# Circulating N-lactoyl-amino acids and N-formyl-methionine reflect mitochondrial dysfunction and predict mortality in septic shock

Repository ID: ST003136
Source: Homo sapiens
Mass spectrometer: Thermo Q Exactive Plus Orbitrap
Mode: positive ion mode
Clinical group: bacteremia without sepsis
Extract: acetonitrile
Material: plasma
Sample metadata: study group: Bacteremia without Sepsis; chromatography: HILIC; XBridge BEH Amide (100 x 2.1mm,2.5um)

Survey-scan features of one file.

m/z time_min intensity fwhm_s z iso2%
214.032 9.21 1.1e5 234 - -
405.947 9.21 9.4e4 75 1 -
365.996 9.21 6.3e4 60 - -
509.932 9.21 6.3e4 82 - -
236.096 9.21 5.9e4 69 - -
423.986 9.21 3.4e4 62 - -
756.956 9.21 3.1e4 49 - -
324.001 9.23 8.4e4 74 - -
445.968 9.23 4.4e4 75 - -
565.927 9.32 3.8e4 87 - -
346.018 9.52 6.2e4 58 - -
156.077 9.54 8.4e5 10 - -
128.953 9.54 6.4e5 13 - -
103.123 9.54 4.2e4 50 - -
156.077 9.73 7.6e5 25 - -
128.953 9.75 6.7e5 10 - -
128.953 9.97 7.1e5 9 - -
361.019 10.06 4.7e4 194 - -
118.123 10.08 4.3e5 111 - -
124.937 10.08 3.5e4 257 - -
284.889 10.08 3.3e4 174 - -
147.113 10.13 6.1e5 66 - -
119.082 10.21 3.9e4 280 - -
246.933 10.21 3.4e4 136 - -
158.922 10.24 7.9e4 304 - -
276.196 10.28 5.2e4 293 - -
154.061 10.30 3.1e4 13 - -
128.953 10.57 7.1e5 16 - -
156.077 10.57 5.4e5 16 - -
107.967 10.59 3.2e4 183 - -
340.884 10.70 5.4e4 169 - -
154.061 10.74 3.2e4 16 - -
226.988 10.85 3.3e4 155 - -
128.953 10.88 6.8e5 11 - -
128.953 11.03 6.5e5 15 - -
156.077 11.05 4.5e5 15 - -
142.948 11.07 7.2e5 150 - -
262.907 11.07 1.1e5 245 - -
300.892 11.07 8.4e4 190 - -
242.907 11.07 7.8e4 197 - -
220.925 11.10 2.8e5 212 - -
128.953 11.25 5.9e5 5 - -
156.077 11.25 4.1e5 5 - -
128.953 11.32 5.7e5 13 - -
156.077 11.34 4.1e5 13 - -
113.107 11.34 6.6e4 44 - -
236.899 11.36 5.2e4 159 - -
114.091 11.43 3.9e5 25 - -
276.921 11.51 4.8e4 168 - -
298.903 11.54 5.0e4 186 - -
154.061 11.54 3.7e4 160 - -
88.076 11.69 8.2e5 219 - -
142.948 11.82 6.0e5 67 - -
114.091 11.82 4.0e5 17 - -
128.953 11.84 4.4e5 20 - -
188.176 12.09 4.6e4 53 - -
128.953 12.18 3.7e5 7 - -
156.077 12.20 3.0e5 129 - -
89.035 12.20 8.7e4 417 - -
114.066 12.35 9.7e4 18 - -
368.999 12.35 8.6e4 161 - -
114.066 12.55 9.3e4 21 1 -
215.016 12.59 1.8e5 153 - -
347.017 12.68 2.0e5 166 - -
114.066 12.88 9.3e4 11 - -
288.196 13.03 3.9e4 113 - -
114.066 13.05 9.4e4 12 - -
278.954 13.05 8.4e4 89 - -
127.075 13.05 3.8e4 36 - -
209.073 13.05 3.7e4 93 - -
127.075 13.14 3.7e4 5 - -
203.052 13.16 6.4e4 102 - -
198.943 13.27 1.4e5 132 - -
126.055 13.30 9.1e4 178 - -
127.075 13.30 4.7e4 18 - -
132.075 13.30 3.2e4 102 - -
103.050 13.34 5.5e4 121 - -
234.906 13.34 5.2e4 81 - -
137.132 13.34 4.8e4 105 - -
84.056 13.41 3.4e4 109 - -
172.072 13.43 3.1e5 522 - -
136.076 13.43 1.0e5 192 - -
106.068 13.43 6.1e4 104 - -
81.070 13.43 5.6e4 108 - -
118.068 13.43 4.6e4 480 - -
115.075 13.43 3.7e4 98 - -
193.930 13.43 3.2e4 79 - -
261.088 13.43 3.2e4 93 - -
176.961 13.45 1.6e5 134 - -
114.066 13.45 1.0e5 20 - -
118.050 13.45 7.1e4 109 - -
168.998 13.45 5.3e4 58 - -
210.061 13.45 3.1e4 76 - -
128.045 13.49 4.2e4 292 - -
99.044 13.51 4.8e4 105 - -
107.070 13.51 3.5e4 126 - -
135.080 13.54 2.0e5 131 - -
144.066 13.54 5.8e4 228 - -
141.091 13.54 3.8e4 109 - -
102.055 13.56 2.6e5 130 - -
214.089 13.56 2.6e5 100 - -
119.086 13.56 1.9e5 131 - -
90.091 13.56 1.8e5 402 - -
100.039 13.56 1.1e5 190 - -
209.990 13.56 7.5e4 75 - -
188.092 13.56 3.8e4 248 - -
88.039 13.58 8.5e4 101 - -
153.979 13.58 8.2e4 58 - -
224.965 13.58 7.9e4 71 - -
180.087 13.58 4.9e4 113 - -
127.075 13.58 4.8e4 10 - -
146.081 13.58 3.8e4 403 - -
125.096 13.60 3.1e4 125 - -
104.071 13.67 3.1e5 502 - -
90.055 13.67 1.2e5 126 - -
108.044 13.67 6.4e4 166 - -
98.975 13.67 6.3e4 79 - -
156.978 13.67 5.4e4 50 - -
239.106 13.67 3.4e4 133 - -
175.985 13.67 3.4e4 70 - -
286.968 13.69 4.1e4 92 - -
154.061 13.69 3.3e4 29 - -
173.985 13.75 4.3e5 50 1 -
197.001 13.75 3.9e5 51 - -
196.951 13.75 9.8e4 63 - -
290.905 13.75 8.2e4 71 1 -
127.075 13.75 4.8e4 13 - -
199.001 13.75 4.0e4 114 - -
113.964 13.75 3.6e4 76 - -
121.966 13.75 3.5e4 80 - -
113.060 13.78 5.1e4 98 - -
215.093 13.78 3.4e4 95 - -
85.028 13.80 3.7e4 101 - -
101.060 13.82 4.9e4 104 - -
111.984 13.84 3.7e4 50 - -
143.107 13.84 3.6e4 106 - -
253.951 13.84 3.5e4 84 - -
157.975 13.86 4.4e4 76 - -
131.118 13.89 1.5e5 182 - -
124.039 13.89 1.2e5 275 - -
114.066 13.89 9.5e4 29 - -
79.021 13.89 5.5e4 130 - -
158.081 13.89 4.8e4 154 - -
97.065 13.89 4.1e4 118 - -
190.107 13.89 3.2e4 185 - -
155.081 13.89 3.2e4 154 - -
112.039 13.89 3.1e4 139 - -
74.060 13.91 2.3e5 252 - -
88.058 13.93 2.2e5 127 - -
263.056 13.93 1.3e5 131 - -
240.000 13.93 9.4e4 79 - -
139.050 13.93 5.1e4 222 - -
76.039 13.93 4.9e4 92 - -
138.055 13.93 3.7e4 296 - -
208.991 13.95 7.8e5 77 - -
254.975 13.95 2.6e5 63 - -
161.024 13.95 2.2e5 64 - -
274.932 13.95 1.2e5 76 - -
210.988 13.95 5.5e4 73 - -
127.075 13.95 4.8e4 7 - -
256.973 13.95 3.7e4 63 - -
143.070 13.95 3.7e4 92 - -
195.088 14.02 1.2e5 204 - -
122.060 14.02 1.1e5 133 - -
170.081 14.02 3.7e4 172 - -
127.075 14.06 4.5e4 7 - -
174.972 14.08 7.5e4 60 - -
240.998 14.08 7.1e4 67 - -
501.198 14.10 4.7e4 138 - -
152.071 14.10 4.6e4 413 - -
247.040 14.10 4.0e4 66 - -
317.172 14.13 6.2e4 10 - -
333.146 14.13 3.3e4 9 - -
295.190 14.15 1.1e5 8 - -
199.009 14.15 9.2e4 64 - -
140.002 14.15 5.2e4 112 - -
316.979 14.15 4.8e4 97 - -
312.987 14.15 3.8e4 26 - -
229.050 14.17 3.5e5 39 1 -
231.066 14.17 2.7e5 54 - -
318.938 14.17 1.6e5 20 1 10
191.073 14.17 1.6e5 59 - -
189.058 14.17 1.5e5 52 - -
293.098 14.17 1.5e5 22 - -
313.983 14.17 1.5e5 28 1 -
235.092 14.17 1.1e5 21 - -
165.021 14.17 8.7e4 38 - -
167.037 14.17 5.5e4 60 - -
250.988 14.17 5.2e4 20 - -
245.024 14.17 4.7e4 63 - -
457.161 14.17 4.3e4 79 - -
317.942 14.17 4.2e4 24 - -
315.080 14.19 6.4e5 18 1 -
194.118 14.19 3.1e5 14 1 -
334.137 14.19 5.4e4 75 - -
127.075 14.19 5.3e4 13 - -
271.227 14.19 4.2e4 7 - -
134.118 14.21 9.0e4 20 - -
155.070 14.21 7.5e4 77 - -
259.061 14.23 7.6e4 84 - -
261.076 14.23 7.0e4 102 - -
109.101 14.23 6.9e4 46 - -
185.081 14.23 6.3e4 13 - -
299.258 14.23 5.5e4 5 - -
338.163 14.23 5.1e4 48 - -
297.022 14.23 4.9e4 96 - -
223.045 14.23 4.7e4 93 - -
192.088 14.23 4.3e4 14 - -
321.240 14.23 4.2e4 5 - -
226.107 14.23 3.7e4 81 - -
158.118 14.23 3.3e4 13 - -
75.055 14.26 5.0e5 427 - -
172.133 14.26 1.1e5 10 - -
217.107 14.26 9.7e4 25 - -
263.038 14.26 7.0e4 90 - -
172.097 14.26 6.8e4 94 - -
288.004 14.26 6.3e4 39 - -
223.063 14.26 5.1e4 10 - -
197.988 14.26 4.7e4 41 - -
186.149 14.26 4.6e4 12 - -
155.107 14.26 4.5e4 55 - -
122.071 14.28 1.6e5 12 - -
339.264 14.28 1.4e5 8 1 -
316.188 14.28 1.3e5 8 - -
200.165 14.28 7.1e4 7 - -
199.169 14.28 6.3e4 122 - -
220.133 14.28 5.6e4 8 - -
108.056 14.28 5.6e4 16 - -
95.086 14.28 5.3e4 102 - -
214.032 14.28 4.6e4 52 - -
332.162 14.28 4.0e4 8 - -
161.082 14.28 3.1e4 14 - -
114.091 14.30 4.7e5 186 - -
120.056 14.30 2.2e5 14 - -
281.048 14.30 1.7e5 106 - -
329.005 14.30 1.2e5 8 - -
327.008 14.30 1.2e5 8 - -
137.071 14.30 9.0e4 17 - -
214.180 14.30 8.8e4 7 - -
143.118 14.30 6.8e4 13 - -
149.082 14.30 6.0e4 14 - -
173.082 14.30 5.3e4 10 - -
294.206 14.30 4.9e4 7 - -
163.075 14.30 4.3e4 9 - -
98.984 14.30 3.7e4 10 - -
331.002 14.30 3.6e4 8 - -
154.061 14.30 3.4e4 24 - -
177.055 14.30 3.2e4 10 - -
111.117 14.30 3.1e4 189 - -
149.023 14.32 4.1e5 14 1 -
228.196 14.32 2.2e5 8 1 -
279.159 14.32 1.6e5 10 1 -
134.071 14.32 1.0e5 17 - -
415.211 14.32 1.0e5 9 1 -
174.077 14.32 8.3e4 12 - -
432.238 14.32 7.7e4 9 1 -
288.253 14.32 7.2e4 10 - -
399.250 14.32 6.3e4 8 - -
158.154 14.32 6.0e4 9 - -
473.264 14.32 4.9e4 7 - -
135.067 14.32 4.8e4 16 - -
304.248 14.32 4.0e4 180 - -
460.269 14.32 3.6e4 9 - -
163.098 14.32 3.4e4 12 - -
136.087 14.32 3.4e4 14 - -
227.175 14.32 3.1e4 14 - -
313.143 14.34 3.6e5 12 1 -
91.054 14.34 1.6e5 77 - -
205.086 14.34 1.1e5 10 - -
262.238 14.34 8.1e4 9 - -
258.243 14.34 5.0e4 10 - -
358.201 14.34 4.9e4 9 - -
179.118 14.34 3.8e4 9 - -
290.269 14.37 5.6e5 9 1 -
282.279 14.37 5.5e4 10 - -
318.300 14.37 4.6e4 9 - -
228.232 14.37 4.3e4 21 - -
256.263 14.39 8.9e4 9 - -
759.572 14.43 3.3e4 9 - -
125.107 14.45 1.0e5 9 - -
782.569 14.45 3.9e4 8 1 -
142.123 14.47 1.1e5 21 - -
258.279 14.47 9.4e4 9 1 -
144.927 14.47 8.7e4 34 - -
172.169 14.47 4.5e4 7 - -
122.096 14.50 6.9e5 8 1 -
331.045 14.50 2.3e5 39 1 -
353.027 14.50 9.0e4 35 - -
188.176 14.50 7.4e4 47 - -
382.200 14.50 5.8e4 52 - -
278.903 14.50 5.2e4 67 - -
409.200 14.50 4.7e4 44 - -
361.020 14.50 4.2e4 33 - -
309.986 14.50 3.2e4 38 - -
274.274 14.54 6.8e4 9 - -
246.243 14.56 1.9e5 7 1 -
302.939 14.56 4.2e4 55 - -
156.138 14.56 4.1e4 18 - -
218.936 14.56 3.2e4 59 - -
218.211 14.61 3.8e4 9 - -
242.973 14.61 3.5e4 43 - -
139.123 14.63 7.8e4 9 - -
181.028 14.63 3.2e4 24 - -
304.300 14.69 1.7e5 9 1 -
346.310 14.69 8.6e4 8 1 -
317.056 14.71 2.6e5 56 - -
339.038 14.71 1.1e5 46 - -
348.326 14.71 1.0e5 8 1 -
224.095 14.71 9.8e4 55 - -
242.284 14.71 3.7e4 7 - -
219.174 14.71 3.5e4 8 - -
332.331 14.71 3.4e4 12 - -
230.248 14.74 3.2e5 7 1 -
430.161 14.74 1.1e5 153 1 -
396.916 14.74 9.1e4 51 - -
315.067 14.74 7.2e4 41 1 -
310.131 14.74 5.0e4 79 - -
346.131 14.74 4.3e4 81 - -
337.049 14.74 3.5e4 34 - -
228.269 14.74 3.4e4 8 - -
270.279 14.76 3.9e4 9 - -
118.086 14.78 6.8e5 33 - -
359.124 14.78 2.4e5 67 - -
289.071 14.78 1.0e5 76 - -
408.179 14.78 5.5e4 56 - -
375.098 14.78 5.2e4 65 - -
272.295 14.78 3.7e4 8 - -
280.121 14.78 3.4e4 48 - -
202.216 14.80 1.2e5 7 - -
391.960 14.80 8.4e4 48 1 14
302.982 14.80 4.1e4 59 - -
308.116 14.80 3.5e4 55 - -
277.071 14.80 3.2e4 76 - -
266.105 14.85 7.2e4 87 - -
360.985 14.85 6.8e4 62 - -
174.185 14.85 3.5e4 10 - -
337.142 14.87 2.0e5 132 - -
386.124 14.87 9.5e4 68 1 -
288.087 14.87 7.0e4 63 - -
330.098 14.87 6.3e4 109 - -
275.094 14.89 6.1e4 79 - -
278.106 14.89 4.9e4 68 - -
360.127 14.89 3.8e4 65 - -
191.154 14.91 1.3e5 16 1 -
127.075 14.91 3.3e4 34 - -
165.139 14.95 6.9e4 10 - -
290.105 14.98 3.7e4 63 - -
248.095 14.98 3.3e4 49 - -
136.062 15.00 1.1e5 519 - -
322.910 15.00 7.8e4 71 - -
243.134 15.00 7.7e4 87 1 -
364.142 15.00 7.2e4 83 - -
400.887 15.00 5.9e4 64 1 -
265.116 15.00 5.1e4 45 - -
304.899 15.00 4.5e4 71 - -
324.147 15.00 3.7e4 79 - -
513.945 15.00 3.7e4 41 1 -
88.112 15.00 3.3e4 62 - -
74.096 15.02 5.9e5 487 - -
118.123 15.02 5.6e5 313 1 -
177.139 15.02 1.8e5 11 1 -
312.155 15.02 4.4e4 54 - -
382.877 15.02 4.3e4 64 1 -
185.165 15.02 4.0e4 7 - -
137.107 15.04 2.3e5 13 1 -
120.081 15.04 2.1e5 13 1 -
144.982 15.08 2.2e5 75 - -
146.980 15.08 1.0e5 76 - -
518.900 15.08 4.1e4 43 - -
338.884 15.11 3.3e4 56 - -
100.112 15.13 4.4e5 38 - -
136.112 15.13 4.3e4 9 - -
700.627 15.24 7.0e4 21 1 12
114.091 15.26 4.9e5 7 - -
355.011 15.26 3.6e4 70 - -
346.946 15.30 4.1e4 59 - -
118.086 15.35 3.4e5 7 - -
104.107 15.37 3.9e4 25 - -
101.115 15.37 3.4e4 39 - -
806.569 15.39 7.1e4 13 - -
758.569 15.42 2.3e5 13 1 27
782.569 15.42 1.4e5 13 1 -
786.600 15.42 6.1e4 20 1 19
107.967 15.42 5.8e4 26 - -
876.801 15.42 4.6e4 17 - -
780.552 15.42 3.4e4 15 1 -
82.048 15.48 8.1e5 4 - -
138.102 15.48 6.6e5 5 - -
